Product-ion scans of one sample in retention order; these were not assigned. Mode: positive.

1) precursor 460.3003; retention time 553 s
460.2999	999
458.3186	203
457.7796	80
457.3648	75
457.3145	410
457.2662	78
417.2940	49
407.3334	54
390.1830	43
373.2686	47
350.7624	49
350.2562	46
337.2732	55
331.2132	50
319.1574	42
296.1938	49
295.1902	63
232.1305	76
231.1437	63
229.0863	105
213.0723	54
195.1381	48
187.1486	44
183.0447	44
166.0883	72
144.0795	54
121.0993	53
95.0830	53

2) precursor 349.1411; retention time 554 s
349.1428	999
347.2622	60
347.1801	58
346.2432	32
332.2180	41
331.2184	103
313.2721	127
313.2035	174
295.1954	94
292.1205	40
291.1577	39
280.9048	35
245.0858	39
239.2357	59
238.0902	38
229.0892	91
223.0645	32
223.0429	41
175.1442	36
163.0695	50
160.0266	37
156.9913	36
137.1343	37
131.0025	79
123.0777	42
107.0859	46
95.0837	82
90.9824	48

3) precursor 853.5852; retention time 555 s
853.5861	999
850.5314	21
850.0490	27
849.6512	19
849.5282	139
809.0081	23
807.9850	36
761.5977	19
686.6768	18
669.8456	24
631.2527	38
605.2925	21
525.3095	23
523.2822	21
499.2018	19
485.1278	23
466.2610	21
443.1437	19
412.3618	20
411.3513	46
399.4348	19
345.2264	29
309.1202	18
295.1909	22
236.9636	35
175.0405	20
133.0866	20
129.0691	20

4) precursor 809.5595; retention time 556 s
809.5593	999
807.3950	14
806.3846	20
805.6097	17
804.6562	9
701.5413	9
482.2954	9
481.3705	15
481.2865	17
447.1652	10
443.2753	9
436.2919	9
417.2395	9
407.1863	20
405.1832	10
394.9927	11
335.1232	9
284.1282	9
270.0708	10
234.9488	12
228.0849	9
220.0495	9
203.1214	13
174.9530	11
173.1328	9
145.0692	10
133.1006	10
81.0693	10

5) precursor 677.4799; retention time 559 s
677.4810	999
675.4821	7
675.1733	9
674.3149	8
553.2337	9
545.4008	9
501.3204	13
500.8328	19
465.2131	12
451.3230	12
423.1521	10
351.2760	8
350.1447	33
349.1411	81
343.1834	9
321.1656	9
283.2347	8
282.1110	7
275.0281	8
268.2269	7
259.1035	11
257.1523	8
250.9512	7
229.0871	8
141.0194	8
139.0053	8
118.9585	7
95.0854	9

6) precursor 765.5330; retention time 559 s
765.5299	999
667.5532	39
586.1136	47
551.4954	40
551.1713	40
542.4713	41
535.8523	42
483.2536	43
482.2910	59
481.2895	93
470.2201	60
468.9545	41
457.2291	48
430.6518	44
426.2381	56
358.9843	61
340.2235	77
337.2816	59
304.2665	39
281.0735	65
279.1184	44
256.9635	39
229.0847	64
210.0728	48
149.0609	59
130.0475	41
120.9669	64
112.0333	51

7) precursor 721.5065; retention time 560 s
721.5079	999
674.7538	18
673.4218	19
671.7084	18
648.2558	18
621.3221	22
597.4805	22
555.7715	21
543.2839	26
519.7785	22
501.8301	43
501.3321	54
500.8268	52
477.3372	20
473.2016	21
465.8383	26
465.2706	23
455.2690	23
396.0895	22
362.1296	22
351.1465	19
321.2068	22
305.0347	19
265.0846	35
213.0524	23
207.1089	20
149.0576	30
133.1066	25

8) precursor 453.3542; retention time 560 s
453.3559	999
451.3882	28
451.3235	39
439.3615	24
429.1223	27
421.3455	56
419.3618	22
419.3307	36
411.0918	25
410.3176	20
410.0847	24
376.7215	32
342.2078	24
282.2797	21
265.1924	21
257.1783	22
247.2009	23
236.0907	33
235.0936	138
233.1537	22
229.0802	29
209.0740	24
205.1918	21
187.1433	22
186.9453	26
126.9845	20
121.1023	33
98.1026	21

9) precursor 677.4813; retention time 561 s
677.4807	999
675.4518	10
549.5021	12
535.3240	9
522.3397	9
511.8002	9
510.3090	16
501.8338	21
501.3297	60
500.8274	106
500.7783	12
433.2849	8
430.2857	10
416.1977	8
387.7485	8
379.2409	8
378.7312	8
349.1390	50
336.7354	8
317.2025	14
297.6953	8
294.1462	7
224.0598	8
213.0514	7
200.0617	8
179.0500	7
169.0167	8
163.0642	8

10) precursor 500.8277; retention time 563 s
500.8275	999
499.2420	24
491.8268	27
488.1496	24
487.3297	24
486.8394	44
463.2987	27
436.2343	22
430.7964	25
430.2951	51
387.2567	38
384.1150	26
383.3279	22
378.7298	28
373.7438	57
331.7034	20
322.2271	31
317.2086	32
310.6976	22
308.6888	20
297.1696	20
274.1634	23
270.1651	30
252.1545	25
221.1118	23
154.9429	20
123.1146	22
83.0082	23

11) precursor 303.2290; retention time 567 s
303.2320	999
294.0376	55
287.0646	92
285.0457	141
259.1014	126
259.0709	148
245.1219	152
241.0807	141
229.0813	107
210.1183	85
209.1115	104
203.1870	196
197.9915	107
177.0465	189
176.0444	133
155.0401	111
149.1136	122
139.0062	170
135.0827	170
121.0686	185
117.0649	70
113.1344	266
95.0432	159
92.0539	67
85.0995	52
84.9605	278

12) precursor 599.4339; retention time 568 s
599.4278	80
596.1844	52
461.8349	42
429.3055	39
356.2314	40
355.2198	94
351.6861	42
345.2364	59
338.2049	178
337.2062	999
325.2147	73
325.1863	56
320.1964	69
319.1981	633
303.2125	47
299.1963	41
281.1838	46
248.1593	62
223.0464	43
221.1541	73
210.1398	52
209.1317	54
195.1141	43
175.1450	55
169.0993	50
165.0880	44
159.1153	69
107.0870	60

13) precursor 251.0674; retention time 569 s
251.0693	999
249.1355	117
245.9554	77
244.0977	52
227.0944	43
209.1182	129
207.1411	63
183.0909	60
182.0933	49
179.0648	63
167.0162	106
140.9792	137
83.0530	92
82.0287	117

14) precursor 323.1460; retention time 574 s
323.1445	999
321.1440	72
311.1328	91
297.1128	312
294.0835	89
290.0829	111
285.1076	97
282.0866	87
281.0780	517
271.0996	232
264.0081	72
259.0936	85
255.0660	193
253.0853	145
241.0461	238
239.0716	479
228.0441	97
226.9767	91
189.0912	85
187.0405	95
183.0797	139
175.0302	72
155.0852	89
144.1443	95
137.1425	91
125.0964	99
107.9642	73
81.0261	73

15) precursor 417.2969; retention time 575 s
417.2962	999
408.8437	78
401.3481	96
400.2982	98
396.9279	87
387.0972	89
387.0488	74
370.2264	78
337.1775	85
332.9825	83
303.0600	161
261.1805	78
257.2592	74
229.1054	94
228.9096	74
228.0408	85
226.0718	78
225.1068	110
201.0662	78
169.0843	87
160.1273	89
157.0847	72
127.0746	89
109.1001	72
107.0876	107
106.0321	85
103.0578	94
95.0815	83

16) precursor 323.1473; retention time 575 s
323.1460	999
321.2405	63
311.1233	64
299.0882	67
297.1157	176
290.0768	53
285.1130	57
282.0829	141
281.0779	744
271.0955	79
267.2030	40
263.8988	44
255.0603	113
253.0839	120
241.1480	43
241.0819	63
241.0470	54
229.0519	55
228.2409	43
227.0697	49
213.0585	56
212.0711	66
189.0578	61
183.0783	73
155.0855	66
154.0804	47
152.0614	42
125.0979	40

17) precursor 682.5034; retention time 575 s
682.5057	999
664.4748	89
593.2739	161
580.1057	87
509.3171	136
477.8056	91
356.2249	109
349.1292	96
295.2392	147
287.2063	89
276.1939	96
272.0775	85
267.1103	100
243.0668	98
229.0892	167
226.1782	96
222.1987	87
207.0027	89
201.1601	132
201.0535	103
198.1160	140
189.1589	145
175.1102	158
166.0773	103
159.1168	265
147.0827	89
145.1023	87
107.0858	87

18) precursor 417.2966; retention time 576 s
417.2953	999
415.2577	163
408.6720	184
395.1075	163
389.0846	139
379.1947	135
379.1459	139
360.9199	155
351.1870	147
343.0608	220
329.2189	151
283.2600	151
276.0799	159
270.0624	196
258.0845	147
255.2142	171
209.0713	130
182.0810	135
181.0191	155
169.0832	139
166.0575	216
157.0630	130
149.0631	147
148.1225	175
109.0614	159
105.0681	135
97.1036	151
90.9792	253

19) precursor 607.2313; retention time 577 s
605.2410	55
604.4449	82
604.3304	75
591.2538	46
577.2342	43
496.0751	44
474.1202	63
461.1777	37
407.2274	41
386.1035	38
376.3138	51
375.0374	35
351.1408	48
350.1422	205
349.1424	999
349.0999	47
348.9733	37
346.2372	45
345.2427	72
338.0975	40
338.0648	44
328.0803	35
322.2150	43
281.0731	40
270.0601	45
262.1793	37
229.0834	43
139.1139	36

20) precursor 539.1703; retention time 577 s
537.3274	178
537.2828	122
536.3507	66
507.9931	88
505.5518	68
493.5172	72
491.3281	61
451.2661	61
428.0008	88
426.1453	65
386.1093	65
336.7871	65
313.7063	70
305.0703	126
299.0871	219
293.1373	65
283.2603	74
282.2805	72
282.0812	264
281.0797	999
237.1801	72
227.0430	66
221.0990	83
214.9505	70
210.9346	63
197.1328	63
183.0642	61
95.0827	61

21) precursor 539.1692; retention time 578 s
537.4375	61
537.3547	119
535.8275	46
523.3692	49
495.3365	66
411.2105	47
411.1814	55
327.1596	46
325.1239	56
314.1622	49
299.0894	259
296.0847	45
294.7105	51
291.1573	66
283.1141	63
283.0805	118
282.0847	87
281.0788	999
256.9329	45
256.2651	79
249.9061	60
229.0796	45
227.1547	52
181.0913	69
170.0799	46
167.0148	47
159.1413	47
109.0998	138

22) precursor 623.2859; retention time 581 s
623.2801	889
621.3984	189
581.2916	237
580.2968	652
579.3014	999
578.2551	168
561.2869	206
559.2794	405
553.2694	185
551.2645	408
550.2536	700
531.2361	168
521.2372	196
477.2168	168
476.2191	189
463.2397	189
451.3276	172
447.1841	268
436.3470	247
433.2015	213
421.2360	206
386.1034	199
319.0739	155
253.0770	155
246.2291	155
192.9896	161
184.9723	172
124.0856	151

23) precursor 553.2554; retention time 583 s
553.2596	999
551.3497	82
550.3198	39
545.1422	53
537.2607	41
519.3473	43
516.2360	41
499.3640	37
496.3038	38
490.2328	37
471.9687	43
404.6527	47
401.1716	43
380.1262	40
349.1700	37
335.1452	95
327.1559	37
289.2024	41
272.0960	42
230.0869	43
229.0797	73
227.0864	39
215.0963	45
179.0756	40
173.0544	43
137.0601	43
124.0748	43
119.0834	46

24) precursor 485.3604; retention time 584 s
485.3609	999
483.3571	114
483.3041	88
483.2252	82
482.3264	82
475.0571	52
429.7771	69
423.3619	48
421.2089	51
417.3243	48
387.1056	48
346.2080	54
345.2366	55
342.0486	66
273.0940	57
273.0309	52
259.0985	196
252.0698	82
243.1041	63
235.0238	48
227.0721	72
205.1911	51
203.1797	57
177.1276	54
137.0564	54
134.0667	48
127.1127	50
125.0667	51

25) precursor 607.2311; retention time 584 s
605.3655	61
604.3926	126
603.3369	69
585.3814	77
485.1370	67
463.3335	61
402.1488	56
386.9449	67
365.1339	66
351.2159	163
351.1568	77
350.2115	642
350.1479	563
349.2724	71
349.2403	80
349.1412	999
349.0738	134
347.2479	187
346.2498	83
338.1187	57
322.1094	69
281.0760	86
265.8745	70
248.0559	61
238.9935	57
213.0565	56
121.0617	64
81.0319	56

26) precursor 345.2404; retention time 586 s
345.2434	640
343.2347	423
292.1146	346
285.2637	423
283.0224	243
282.2243	243
281.9813	218
278.8944	320
271.2635	307
267.0315	269
261.1771	333
258.8085	410
253.2307	307
250.1599	500
245.0715	359
243.1706	666
227.0706	512
185.1191	384
157.0331	474
147.1109	423
125.0551	384
123.1154	333
123.0815	435
112.0752	551
81.0294	999

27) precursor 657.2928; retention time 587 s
657.2969	531
615.3127	87
614.2970	182
613.3043	492
612.2517	349
611.2535	999
584.2651	264
583.2342	83
542.2553	88
541.2451	228
525.2366	89
524.2414	189
523.2372	292
497.2646	95
496.2503	78
495.2412	141
494.2343	78
481.2249	237
480.2443	123
479.2367	97
466.2304	101
451.2447	223
437.2339	214
424.2177	211
423.2208	147
409.2065	119
403.1757	108
393.1927	88

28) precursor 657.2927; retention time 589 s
657.3003	999
649.8771	176
614.2997	299
613.3018	387
612.2682	183
611.2543	427
584.2496	135
583.2529	296
569.2501	123
553.2845	223
523.2130	115
497.2485	201
496.2309	123
494.2632	128
482.2231	133
481.2133	138
479.7163	135
479.2419	156
477.1924	125
461.2363	181
439.1523	135
423.2232	125
410.2043	198
361.2510	123
227.0719	151
223.0979	115
179.1110	115
178.0626	115

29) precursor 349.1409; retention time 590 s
349.1427	999
347.2532	305
345.4110	15
335.0487	41
325.0686	34
293.2152	18
275.1230	31
237.0260	29
227.8527	32
208.9863	38
185.0763	29
181.0363	36
178.9686	51
123.0790	31
123.0415	29
113.0585	36

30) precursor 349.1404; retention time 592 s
349.1375	999
347.3016	144
347.2546	284
347.1787	77
321.2578	49
303.0782	37
293.1382	33
291.1850	37
291.1151	61
282.0357	39
275.1997	44
267.0357	33
244.0656	42
228.0465	38
227.0423	32
221.1093	37
208.9923	40
207.1720	56
204.0824	33
203.0329	40
180.0766	42
173.0948	48
172.1215	39
147.0786	45
131.0455	32
125.0202	40
109.0676	37
93.8706	33

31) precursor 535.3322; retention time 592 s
535.3358	78
533.4113	41
532.3546	80
520.1257	50
481.2506	48
426.6579	48
411.7495	46
369.6685	62
350.2222	43
322.1075	40
307.2576	41
307.2285	41
299.0851	111
282.0747	65
281.0795	375
281.0412	62
280.1262	59
253.1789	255
252.1747	999
243.0707	42
237.1503	82
229.0782	39
196.1141	244
184.8931	40
184.1139	54
183.1035	58
182.0921	62
180.0890	50

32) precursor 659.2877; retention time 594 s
659.2878	999
657.4143	20
657.3049	17
639.3083	26
635.2717	16
627.4891	18
607.3170	21
538.2488	19
523.2011	29
482.2267	19
460.3062	17
437.2154	29
433.1975	28
412.1481	18
404.1877	22
403.1863	37
334.1028	27
333.2681	19
329.1461	24
306.8565	17
275.0660	21
274.9330	17
255.2165	24
243.0551	21
209.0833	17
163.0735	21
136.0596	18
108.0867	19

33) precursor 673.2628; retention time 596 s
673.2650	999
671.4479	18
671.3870	21
671.3185	35
670.4631	14
670.4280	12
656.2702	17
655.2579	18
642.2362	35
641.2949	22
641.2358	96
637.3141	23
615.2496	32
614.2415	70
613.2369	88
597.2479	26
585.2197	12
551.5121	11
551.2106	20
474.1873	12
431.2478	12
415.2896	16
412.1235	16
411.1164	20
350.1410	57
349.1401	186
259.0984	14
206.9002	14

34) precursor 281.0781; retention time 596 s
281.0792	999
279.2087	34
279.1564	95
265.2363	38
263.2391	63
247.2365	88
229.0832	77
227.0746	45
220.1298	50
209.0816	47
203.0976	34
198.1888	59
162.0921	57
155.0932	48
143.1053	57
134.0934	32
132.8316	77
128.9833	38
125.0951	54
123.0787	59
111.1132	109
84.0789	64
83.0792	61
81.0329	63

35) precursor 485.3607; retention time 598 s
485.3597	999
483.3712	210
483.3344	285
483.2595	70
483.2052	142
482.3670	147
470.2458	72
468.2506	126
457.2674	78
449.3398	87
440.1569	118
433.7168	107
427.2498	76
371.1003	97
305.2776	68
303.0535	91
295.1546	78
290.2516	91
289.2649	68
259.0898	85
257.0744	107
243.1677	80
237.1081	68
230.0923	147
226.9598	74
217.0488	85
121.0997	70
121.0628	178

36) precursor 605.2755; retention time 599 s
605.2781	999
534.2584	61
533.2499	120
532.2325	58
531.2444	65
489.2502	40
488.2583	56
487.2598	37
474.2359	131
473.2293	61
460.2448	34
460.2244	33
459.2555	38
459.2105	68
458.2059	32
447.2768	30
445.2404	55
445.2006	52
444.2330	62
430.2179	70
417.2014	32
350.1443	39
349.1405	422
346.2478	41
345.2380	83
281.0746	57
243.1678	42
125.0570	43

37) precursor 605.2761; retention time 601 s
605.2787	848
603.2962	75
603.2512	76
602.2814	73
601.4190	75
544.8906	68
534.2513	97
533.2682	116
532.2534	113
531.2377	122
525.2703	94
503.1982	76
487.2443	148
474.2433	116
472.2325	80
415.3013	115
380.2896	96
350.1436	290
349.1404	999
345.2372	346
281.0741	162
243.1706	339
236.0299	68
185.1221	66
183.0996	106
166.0792	68
159.1146	70
112.0125	80

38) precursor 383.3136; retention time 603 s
383.3135	999
381.1880	67
364.9899	24
361.0895	22
325.1422	31
319.0225	23
315.1434	39
314.1445	76
314.0979	22
313.1432	369
271.0994	80
269.0823	25
259.0978	26
258.0865	42
257.0787	69
248.0953	22
229.0829	29
215.0413	29
183.0600	25
161.1377	26
157.0230	24
153.1660	25
151.1098	24
125.0554	25
121.1018	23
121.0608	28
95.0125	28
84.9616	40

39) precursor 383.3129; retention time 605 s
383.3128	999
381.3445	9
381.1987	22
379.0789	14
368.9913	11
345.2372	11
314.1442	31
313.1370	120
307.2926	9
297.1100	17
286.1484	13
285.0410	10
272.0987	9
271.0905	8
259.0962	12
257.0828	38
251.2016	10
245.1384	10
242.0589	14
229.0481	17
226.1510	9
215.0311	23
203.0344	11
185.8779	8
185.0975	8
183.0860	9
142.0791	11
81.0724	12

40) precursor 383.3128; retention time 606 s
383.3126	999
381.3058	105
381.2034	19
366.3793	20
364.2684	18
314.1471	62
313.1440	151
271.0937	68
267.0335	14
266.0686	22
259.0928	17
258.0894	23
257.0826	30
245.0780	15
229.0851	32
223.0968	14
219.0482	15
217.0477	15
215.0318	28
191.1508	14
187.0349	18
175.0418	16
173.0607	27
166.0723	14
147.0796	15
123.1176	40
122.0331	14
81.0296	15

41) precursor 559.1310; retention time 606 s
559.1344	999
557.3906	54
556.2814	23
541.2759	23
505.0975	23
498.8880	21
475.0851	18
417.6933	23
374.1043	24
373.0955	84
372.1017	48
371.0969	19
362.1907	18
357.0714	61
329.1537	18
325.2360	22
320.8809	21
305.1865	29
300.0837	22
287.0078	46
283.0420	18
282.0846	18
267.0138	19
225.0564	18
209.1160	22
199.0582	19
149.0428	19
123.0405	33

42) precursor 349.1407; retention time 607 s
349.1438	999
347.2541	77
347.1724	51
337.1812	38
329.1412	30
322.9854	49
308.1374	35
264.1264	61
259.0937	27
257.0722	55
251.1269	35
248.9490	43
245.0851	43
238.0303	50
213.0647	38
207.1311	16
197.0527	39
193.1603	35
179.1390	39
174.1060	64
173.0250	39
163.8222	53
151.0703	43
139.9883	46
137.0988	41
133.1013	45
123.0424	51

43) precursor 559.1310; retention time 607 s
559.1333	999
557.4269	76
557.3794	128
557.2908	207
556.3217	78
555.8698	78
519.3372	72
513.7229	100
495.2127	80
431.0682	96
384.1747	114
369.1653	74
327.2257	98
309.3382	80
284.0583	78
281.0649	80
257.2739	76
249.1461	72
231.0735	82
225.0405	146
223.0768	104
209.1140	70
198.0773	70
189.0423	78
177.0496	80
163.0758	108
130.9945	70
84.0865	84

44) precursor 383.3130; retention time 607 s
383.3108	999
381.2956	373
381.1982	98
380.1131	63
371.7166	61
340.1896	74
325.1472	66
321.2780	52
314.1407	103
313.1439	982
277.1807	71
271.0951	119
258.9773	60
257.0778	184
243.1012	74
242.0919	56
229.0435	63
216.0362	53
215.0681	60
211.0754	59
206.0558	52
203.0323	57
193.0817	57
158.0323	61
151.0703	56
128.1060	53
128.0619	95
109.0606	57

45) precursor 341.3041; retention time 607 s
339.2018	978
339.1351	723
338.2779	744
337.1699	638
329.1972	787
304.9977	680
301.7068	935
287.1129	595
285.2766	935
274.0536	744
266.3067	935
248.8712	595
243.1257	723
212.0994	829
203.0266	808
198.0160	659
191.0687	765
168.0313	680
163.0627	723
144.9943	638
139.0358	617
137.1282	999
125.0260	744
119.0811	808
96.0882	638
85.1010	638
83.0750	723
81.0665	808

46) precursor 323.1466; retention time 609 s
323.1467	999
321.2045	172
307.1891	108
299.0869	115
297.1115	136
284.2925	236
283.2727	77
282.0824	64
281.0794	671
271.0880	112
265.2566	120
261.1653	72
253.0874	72
241.0473	218
239.0752	227
239.0223	76
229.0490	89
213.0530	110
211.0726	189
203.0330	115
183.0868	95
155.1116	62
141.0220	67
135.1149	77
113.1021	62
109.1020	72
107.0820	65
86.0576	64

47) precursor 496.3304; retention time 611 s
496.3298	999
494.3853	140
493.5666	91
485.3362	202
476.3551	84
461.2971	82
452.1719	77
443.4616	111
408.2548	120
399.0961	91
383.3331	77
366.2383	72
333.9254	79
333.1693	79
273.1735	101
270.8826	72
267.0971	116
265.0819	99
254.1458	89
235.1254	72
191.0679	84
181.0788	94
177.1729	84
144.0788	84
128.0613	89
125.0936	82
123.0406	79
119.0825	104

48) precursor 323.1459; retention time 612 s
323.1490	999
321.1284	67
308.8585	58
305.1650	72
297.1146	357
296.1487	67
295.1362	117
291.1524	71
285.1075	187
284.2979	187
283.2747	64
282.0835	283
281.0789	942
280.0114	58
271.0963	207
265.0767	62
256.0714	92
255.0665	101
253.0834	71
242.1407	58
241.0869	64
241.0444	99
239.0711	262
228.0768	74
211.0800	60
185.0946	80
155.0771	62
148.0456	72

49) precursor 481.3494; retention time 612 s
481.3492	999
479.3517	137
479.2204	65
478.3573	50
468.0743	46
433.7886	38
433.6971	30
406.2091	33
378.7165	35
346.1313	30
327.1677	49
317.1538	31
298.9973	30
297.1279	31
293.1717	33
269.0748	92
255.1183	35
252.0707	124
251.0683	871
239.0028	30
233.1546	29
226.9458	33
192.9803	37
179.0706	33
151.0763	31
123.0412	31
95.0845	77
85.0996	36

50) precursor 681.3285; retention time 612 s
681.3254	282
679.7758	100
679.4759	194
677.4846	94
649.2913	100
637.3065	100
636.2983	412
635.2881	999
603.2759	121
577.2730	159
576.2661	397
575.2660	993
575.1927	123
529.2299	115
515.2169	96
490.1217	100
489.2358	98
488.2268	115
487.2149	102
474.2463	98
444.1956	107
353.2704	105
338.1390	109
322.1316	105
263.8290	105
247.0920	90
225.1345	90
170.9916	90

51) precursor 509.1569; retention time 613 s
507.4002	53
507.3621	87
507.2624	38
507.1586	58
489.4540	47
428.2575	39
425.8337	39
404.0843	53
375.3307	45
363.1016	50
348.0764	57
299.0892	54
282.0792	173
281.0802	999
279.1909	38
271.7924	38
270.0797	93
269.0770	98
259.0984	41
252.0701	57
251.0673	441
233.1447	39
226.9230	38
211.0942	42
200.2134	38
156.0746	60
155.0864	37
121.0994	64

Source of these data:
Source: Citrus sinensis
Instrument: maXis 4G
Preparation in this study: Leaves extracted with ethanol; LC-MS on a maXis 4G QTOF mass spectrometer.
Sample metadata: method: maXis 4G LC-MS; extract: ethanol; material: leaf
Study: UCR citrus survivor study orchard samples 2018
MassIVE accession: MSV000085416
